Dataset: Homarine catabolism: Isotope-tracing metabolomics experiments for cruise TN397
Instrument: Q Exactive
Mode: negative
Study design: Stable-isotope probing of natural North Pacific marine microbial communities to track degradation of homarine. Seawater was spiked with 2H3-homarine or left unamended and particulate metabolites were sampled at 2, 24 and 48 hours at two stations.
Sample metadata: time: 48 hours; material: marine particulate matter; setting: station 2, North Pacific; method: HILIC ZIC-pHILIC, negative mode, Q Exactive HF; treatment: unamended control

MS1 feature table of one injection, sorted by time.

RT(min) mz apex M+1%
8.42 179.844 6.5e4 -
8.42 356.876 5.8e4 -
8.42 116.034 5.4e4 -
8.44 136.051 4.4e5 -
8.44 123.055 3.4e5 -
8.44 65.997 2.1e5 -
8.44 76.003 1.5e5 -
8.44 173.083 1.2e5 -
8.44 152.046 9.0e4 -
8.44 138.030 9.0e4 -
8.44 123.019 7.8e4 -
8.44 87.019 6.7e4 -
8.44 110.024 6.1e4 -
8.45 82.029 4.6e5 -
8.45 148.051 4.0e5 -
8.45 66.009 3.9e5 -
8.45 131.035 3.7e5 -
8.45 134.035 3.4e5 -
8.45 163.062 3.4e5 -
8.45 171.067 3.0e5 -
8.45 122.035 2.9e5 -
8.45 95.024 2.6e5 -
8.45 90.009 2.4e5 -
8.45 108.019 2.2e5 -
8.45 99.019 2.2e5 -
8.45 303.887 2.0e5 -
8.45 138.066 1.9e5 -
8.45 108.056 1.9e5 -
8.45 69.008 1.6e5 -
8.45 135.067 1.5e5 -
8.45 198.078 1.3e5 -
8.45 189.078 1.3e5 -
8.45 96.008 1.1e5 -
8.45 119.024 1.1e5 -
8.45 133.040 9.8e4 -
8.45 161.046 9.6e4 -
8.45 160.051 8.7e4 -
8.45 202.073 8.3e4 -
8.45 188.093 6.9e4 -
8.45 85.040 5.9e4 -
8.47 96.911 1.6e5 -
8.47 61.998 1.5e5 -
8.47 104.024 1.3e5 -
8.47 187.062 1.1e5 -
8.47 117.020 9.6e4 -
8.47 85.003 8.0e4 -
8.47 94.040 6.5e4 -
8.47 210.078 5.0e4 -
8.48 140.046 6.4e4 -
8.48 154.050 5.9e4 -
8.50 171.138 6.9e4 -
8.52 116.071 3.5e5 -
8.52 186.078 2.1e5 -
8.52 162.067 2.0e5 -
8.52 73.016 1.6e5 -
8.52 134.071 1.5e5 -
8.52 80.877 1.3e5 -
8.52 173.046 1.1e5 -
8.52 139.050 1.0e5 -
8.52 110.043 8.6e4 -
8.52 98.035 8.5e4 -
8.52 137.046 4.9e4 -
8.53 176.904 1.2e5 -
8.53 412.148 5.8e4 -
8.55 93.033 5.0e5 -
8.55 92.032 6.6e4 -
8.56 101.060 2.3e5 -
8.56 136.040 2.2e5 -
8.56 114.019 1.5e5 -
8.56 136.991 1.3e5 -
8.56 100.003 6.3e4 -
8.56 135.970 6.2e4 -
8.56 226.898 5.7e4 -
8.56 117.091 5.1e4 -
8.58 301.684 1.1e5 -
8.58 158.046 9.6e4 -
8.58 255.882 7.8e4 -
8.58 211.913 4.8e4 -
8.59 95.979 5.6e5 -
8.59 138.019 9.1e4 -
8.59 76.990 7.2e4 -
8.59 77.968 5.6e4 -
8.59 290.007 4.9e4 -
8.61 174.906 1.1e5 -
8.61 253.884 7.4e4 -
8.61 330.862 7.3e4 -
8.61 101.035 5.9e4 -
8.61 157.012 4.7e4 -
8.62 93.000 4.9e4 -
8.62 235.121 4.4e4 -
8.64 78.966 4.8e4 -
8.64 154.087 4.7e4 -
8.67 84.044 5.9e4 -
8.67 148.062 5.1e4 -
8.67 115.014 4.8e4 -
8.67 151.039 4.8e4 -
8.70 305.680 5.4e4 -
8.70 146.045 5.0e4 -
8.71 116.034 5.1e4 -
8.71 105.018 5.0e4 -
8.71 95.060 4.8e4 -
8.71 112.039 4.8e4 -
8.73 61.001 4.8e5 -
8.73 332.860 6.6e4 -
8.73 134.960 5.6e4 -
8.74 116.071 4.8e5 -
8.74 90.970 2.2e5 -
8.76 74.993 3.1e5 -
8.76 61.027 1.0e5 -
8.76 61.037 7.2e4 -
8.76 115.029 5.7e4 -
8.76 156.056 5.3e4 -
8.77 152.046 9.2e4 -
8.77 178.037 8.1e4 -
8.77 191.093 6.8e4 -
8.77 165.077 6.5e4 -
8.77 84.027 6.4e4 -
8.77 202.073 6.2e4 -
8.77 225.089 6.2e4 -
8.77 87.019 6.2e4 -
8.77 79.029 5.2e4 -
8.77 146.055 4.9e4 -
8.77 191.057 4.7e4 -
8.79 61.001 4.2e5 -
8.79 172.957 1.4e5 -
8.81 180.052 2.4e5 -
8.81 242.078 1.8e5 -
8.81 120.019 6.5e4 -
8.82 120.056 3.8e5 -
8.82 302.007 1.1e5 -
8.82 98.035 7.5e4 -
8.82 164.082 5.9e4 -
8.82 61.004 5.0e4 -
8.82 129.055 4.8e4 -
8.82 284.268 4.7e4 -
8.84 300.009 9.3e4 -
8.84 185.083 7.4e4 -
8.84 122.071 4.5e4 -
8.85 75.993 4.9e4 -
8.87 210.059 8.1e4 -
8.88 214.081 7.5e4 -
8.88 228.070 4.6e4 -
8.90 165.019 7.4e4 -
8.90 113.060 4.6e4 -
8.91 101.023 1.9e5 -
8.93 160.097 2.4e5 -
8.93 140.046 7.7e4 -
8.93 117.091 5.9e4 -
8.93 216.089 5.8e4 -
8.97 167.836 7.5e4 -
8.99 61.017 5.3e5 -
8.99 201.113 5.0e4 -
9.00 150.041 5.6e5 8
9.00 133.015 5.5e4 -
9.02 89.013 1.1e5 -
9.02 270.112 9.2e4 -
9.04 122.035 2.7e5 -
9.04 137.046 5.3e4 -
9.04 110.024 5.1e4 -
9.04 126.030 4.7e4 -
9.05 175.061 2.5e5 -
9.05 87.008 1.0e5 -
9.07 169.833 8.4e4 -
9.07 152.002 7.7e4 -
9.08 152.029 7.3e4 -
9.08 232.950 6.5e4 -
9.08 82.960 4.9e4 -
9.11 91.029 5.5e5 -
9.11 328.169 4.7e4 -
9.13 130.956 2.8e5 -
9.13 230.952 5.8e4 -
9.13 324.009 5.8e4 -
9.14 256.060 1.8e5 -
9.14 135.894 8.1e4 -
9.14 170.996 7.5e4 -
9.14 326.007 6.6e4 -
9.14 258.057 6.4e4 -
9.14 178.087 4.4e4 -
9.16 74.961 6.0e4 -
9.16 185.949 4.5e4 -
9.19 132.953 1.3e5 -
9.19 333.020 1.1e5 -
9.19 194.059 5.3e4 -
9.19 150.030 5.2e4 -
9.20 136.891 2.1e5 -
9.20 335.018 1.0e5 -
9.20 423.152 5.0e4 -
9.20 100.003 4.8e4 -
9.20 186.043 4.7e4 -
9.22 185.022 1.1e5 -
9.22 150.055 6.4e4 -
9.22 171.831 5.0e4 -
9.22 269.055 4.9e4 -
9.23 289.070 4.7e5 10
9.23 94.924 2.3e5 -
9.25 258.099 1.6e5 -
9.25 245.086 1.4e5 -
9.25 253.093 1.0e5 -
9.25 61.004 6.0e4 -
9.25 256.094 4.7e4 -
9.26 167.013 1.5e5 -
9.26 61.003 1.4e5 -
9.26 209.934 9.6e4 -
9.26 159.905 6.3e4 -
9.28 182.930 7.9e4 -
9.28 107.049 4.5e4 -
9.29 92.959 1.4e5 -
9.29 280.060 5.5e4 -
9.33 132.867 8.5e4 -
9.33 93.045 4.5e4 -
9.34 61.017 3.5e5 -
9.34 330.919 8.7e4 -
9.34 135.030 6.2e4 -
9.34 213.074 6.2e4 -
9.34 312.909 6.1e4 -
9.34 150.030 5.4e4 -
9.34 136.877 5.3e4 -
9.36 80.964 5.0e5 -
9.36 155.910 2.8e5 -
9.36 412.148 1.6e5 -
9.36 332.917 4.6e4 -
9.37 157.907 2.1e5 -
9.37 108.936 4.6e4 -
9.39 61.001 9.9e4 -
9.39 96.921 7.0e4 -
9.39 138.874 6.4e4 -
9.39 188.093 5.8e4 -
9.42 79.956 5.6e4 -
9.43 61.036 7.6e4 -
9.43 214.081 5.6e4 -
9.45 92.927 5.1e5 -
9.45 112.998 1.3e5 -
9.46 154.017 3.3e5 -
9.46 257.939 2.3e5 -
9.46 212.948 4.4e4 -
9.48 248.766 4.7e4 -
9.51 293.115 5.5e4 -
9.52 248.053 2.2e5 -
9.52 143.045 4.9e4 -
9.52 151.062 4.5e4 -
9.54 182.093 5.3e4 -
9.56 246.057 5.6e5 -
9.56 288.909 7.1e4 -
9.56 154.947 5.4e4 -
9.57 210.931 3.4e5 -
9.57 259.130 1.1e5 -
9.59 94.924 3.7e5 -
9.59 156.997 1.4e5 -
9.59 175.072 7.4e4 -
9.59 108.056 7.1e4 -
9.59 61.027 5.5e4 -
9.59 146.055 5.2e4 -
9.59 179.057 4.6e4 -
9.59 183.067 4.5e4 -
9.60 94.956 7.0e4 -
9.60 259.936 6.8e4 -
9.60 480.909 4.9e4 -
9.62 286.912 1.8e5 -
9.62 232.925 1.2e5 -
9.62 207.978 1.0e5 -
9.62 209.976 8.3e4 -
9.62 216.099 5.6e4 -
9.63 157.005 5.0e4 -
9.63 145.061 4.5e4 -
9.65 132.056 5.6e5 -
9.68 61.017 3.7e5 -
9.68 122.035 2.2e5 -
9.68 99.019 1.4e5 -
9.68 156.005 1.2e5 -
9.68 131.001 4.5e4 -
9.69 152.995 4.8e5 -
9.69 282.085 1.8e5 -
9.69 63.999 4.5e4 -
9.71 132.056 4.8e5 -
9.71 91.029 3.9e5 -
9.71 196.065 1.5e5 -
9.71 139.050 5.2e4 -
9.71 150.030 4.6e4 -
9.71 115.014 4.4e4 -
9.72 318.062 1.8e5 -
9.72 320.059 6.1e4 -
9.75 61.002 7.8e4 -
9.77 61.018 1.8e5 -
9.77 201.078 4.8e4 -
9.82 91.029 4.8e5 -
9.82 180.066 8.0e4 -
9.83 126.903 8.7e4 -
9.83 88.003 6.2e4 -
9.86 96.921 8.3e4 -
9.89 109.040 5.2e5 8
9.89 414.164 1.9e5 -
9.89 107.024 1.7e5 -
9.89 172.028 9.4e4 -
9.89 187.097 7.3e4 -
9.89 107.037 5.9e4 -
9.89 94.004 5.1e4 -
9.89 195.044 4.8e4 -
9.91 80.916 3.6e5 -
9.91 450.140 2.5e5 18
9.91 150.055 1.2e5 -
9.91 139.050 4.8e4 -
9.91 61.036 4.7e4 -
9.92 84.027 5.1e4 -
9.94 280.060 9.2e4 -
9.95 452.137 8.9e4 -
9.98 80.916 3.7e5 -
10.00 168.033 4.6e4 -
10.01 412.148 6.6e4 -
10.04 168.061 8.1e4 -
10.06 253.093 2.0e5 12
10.06 202.040 1.4e5 -
10.08 143.045 1.1e5 -
10.08 105.018 8.7e4 -
10.09 110.925 3.6e5 -
10.09 166.064 1.8e5 -
10.09 149.045 1.4e5 -
10.09 81.045 1.3e5 -
10.11 61.001 1.6e5 -
10.11 292.071 5.6e4 -
10.12 204.038 1.1e5 -
10.17 480.910 4.5e4 -
10.18 215.033 7.0e4 -
10.20 91.029 2.6e5 10
10.20 155.011 1.2e5 -
10.20 164.038 6.9e4 -
10.23 110.925 3.9e5 -
10.24 277.087 5.1e4 -
10.27 96.921 6.9e4 -
10.29 61.017 2.0e5 -
10.29 187.061 1.7e5 -
10.32 167.013 3.4e5 -
10.32 99.019 7.8e4 -
10.32 196.074 5.6e4 -
10.32 99.008 4.4e4 -
10.34 134.035 1.9e5 -
10.34 122.035 1.7e5 -
10.34 80.024 1.1e5 -
10.34 76.987 8.4e4 -
10.39 61.017 1.2e5 -
10.39 61.001 9.2e4 -
10.43 327.120 2.2e5 21
10.43 61.017 2.0e5 -
10.45 99.019 7.0e4 -
10.49 127.050 2.4e5 -
10.49 131.889 1.6e5 -
10.49 245.114 7.2e4 -
10.51 135.029 2.8e5 -
10.51 97.972 1.7e5 -
10.51 694.668 5.0e4 -
10.54 92.024 3.0e5 -
10.54 123.948 2.1e5 -
10.54 270.112 8.8e4 -
10.59 110.925 4.9e5 -
10.59 199.970 1.1e5 -
10.59 152.995 5.5e4 -
10.60 92.927 5.2e5 -
10.60 328.485 1.2e5 -
10.62 112.998 1.7e5 -
10.62 167.020 1.2e5 -
10.62 61.017 5.7e4 -
10.62 543.494 4.8e4 -
10.62 599.492 4.8e4 -
10.65 357.982 1.0e5 -
10.65 191.056 7.0e4 -
10.65 353.988 6.5e4 -
10.65 488.494 6.4e4 -
10.65 622.000 5.5e4 -
10.65 275.481 4.6e4 -
10.67 112.922 3.7e5 -
10.67 160.061 1.4e5 -
10.67 598.493 7.7e4 -
10.67 596.496 6.6e4 -
10.67 96.921 6.5e4 -
10.67 465.985 4.6e4 -
10.68 355.985 1.3e5 -
10.68 250.049 6.9e4 -
10.68 516.992 5.9e4 53
10.68 307.104 5.3e4 -
10.68 338.967 4.5e4 -
10.68 544.492 4.4e4 -
10.70 108.919 2.1e5 -
10.70 91.966 1.2e5 -
10.70 437.487 6.1e4 -
10.70 410.985 6.1e4 -
10.70 624.995 6.0e4 -
10.71 253.093 1.5e5 -
10.71 277.093 1.4e5 17
10.71 498.991 4.9e4 -
10.73 839.005 5.1e4 -
10.73 514.995 4.9e4 -
10.75 197.973 4.9e5 -
10.75 407.990 1.2e5 -
10.75 461.992 7.8e4 -
10.75 499.657 4.8e4 -
10.76 345.131 2.1e5 -
10.76 106.922 2.1e5 -
10.76 329.483 1.5e5 -
10.76 203.056 9.3e4 -
10.76 597.495 6.5e4 -
10.76 301.141 4.4e4 -
